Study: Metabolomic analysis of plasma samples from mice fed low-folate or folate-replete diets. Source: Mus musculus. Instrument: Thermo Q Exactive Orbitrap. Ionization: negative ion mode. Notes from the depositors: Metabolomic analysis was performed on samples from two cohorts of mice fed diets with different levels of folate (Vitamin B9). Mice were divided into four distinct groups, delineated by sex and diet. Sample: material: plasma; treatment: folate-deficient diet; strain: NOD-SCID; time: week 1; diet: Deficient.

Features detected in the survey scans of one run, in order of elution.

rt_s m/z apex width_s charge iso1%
518 212.929 5.9e4 8 - -
518 145.062 5.3e4 10 - -
518 247.041 5.0e4 8 - -
518 268.801 4.2e4 12 - -
520 198.955 2.4e5 10 - -
520 364.955 2.1e5 7 - -
520 362.957 1.9e5 7 1 36
520 991.133 1.2e5 12 - -
520 287.912 1.2e5 13 - -
520 994.685 1.0e5 12 - -
520 891.822 8.7e4 7 - -
520 464.982 7.9e4 6 - -
520 172.073 7.8e4 12 - -
520 238.022 7.2e4 12 - -
520 173.832 7.2e4 9 - -
520 306.014 6.7e4 17 - -
520 387.004 6.4e4 7 - -
520 269.015 4.6e4 7 - -
521 360.012 4.3e5 12 - -
521 288.909 3.8e5 13 - -
521 438.985 2.5e5 10 - -
521 549.057 1.8e5 8 1 23
521 990.800 1.6e5 14 - -
521 71.014 1.6e5 10 - -
521 990.910 1.5e5 12 - -
521 320.093 1.2e5 10 - -
521 396.985 1.2e5 8 - -
521 247.061 1.0e5 19 - -
521 995.352 8.6e4 9 - -
521 548.061 8.0e4 5 - -
521 449.030 6.8e4 7 - -
521 437.989 6.4e4 8 - -
521 406.903 5.8e4 7 - -
521 447.032 5.7e4 6 - -
521 161.843 4.2e4 10 - -
522 794.550 1.8e5 19 - -
522 816.537 1.6e5 19 - -
522 96.922 1.6e5 15 - -
522 265.020 1.4e5 14 - -
522 822.569 1.1e5 21 1 49
522 234.922 9.4e4 12 - -
522 304.017 8.9e4 17 - -
522 131.035 8.8e4 14 - -
522 292.892 8.0e4 8 - -
522 310.903 7.6e4 10 - -
522 268.050 6.4e4 12 - -
522 353.091 5.6e4 8 - -
522 289.909 5.2e4 8 - -
522 173.958 4.8e4 9 - -
522 294.014 4.6e4 7 - -
522 171.078 4.3e4 8 - -
523 470.084 3.7e5 10 - -
523 128.892 3.7e5 9 - -
523 189.089 2.1e5 9 - -
523 144.870 1.9e5 14 - -
523 146.867 1.8e5 13 - -
523 275.054 1.7e5 16 - -
523 508.058 1.7e5 10 - -
523 284.126 1.1e5 15 - -
523 227.104 3.7e4 14 - -
524 290.089 2.2e5 12 - -
524 991.020 1.8e5 7 - -
524 303.120 1.2e5 14 - -
524 986.467 1.0e5 14 3 147
524 326.066 9.5e4 7 - -
524 285.115 8.2e4 10 - -
524 370.988 7.1e4 6 - -
524 110.899 6.8e4 16 - -
524 223.009 5.8e4 6 - -
524 439.986 4.4e4 7 - -
525 130.889 4.0e5 10 1 16
525 792.537 3.7e5 19 1 56
525 506.060 2.6e5 10 - -
525 986.692 1.2e5 13 3 180
525 994.798 1.1e5 15 3 132
525 817.539 9.0e4 19 - -
525 129.893 7.0e4 8 - -
525 469.087 6.2e4 7 - -
527 403.083 3.1e5 10 1 32
527 214.951 2.6e5 15 - -
527 509.053 2.3e5 10 - -
527 88.004 2.1e5 7 - -
527 160.062 2.0e5 9 - -
527 215.114 1.7e5 9 - -
527 275.000 1.5e5 38 - -
527 142.051 1.3e5 24 - -
527 402.087 8.9e4 8 - -
527 217.119 8.0e4 12 - -
527 148.864 7.2e4 13 - -
527 112.041 4.7e4 42 - -
527 162.843 4.4e4 10 - -
527 197.069 4.4e4 12 - -
528 117.020 3.4e5 12 - -
528 250.094 1.9e5 10 - -
528 233.044 1.7e5 8 - -
528 116.036 1.6e5 13 - -
528 888.220 1.3e5 7 - -
528 840.538 1.2e5 20 - -
528 796.550 1.2e5 19 - -
528 108.902 1.0e5 13 - -
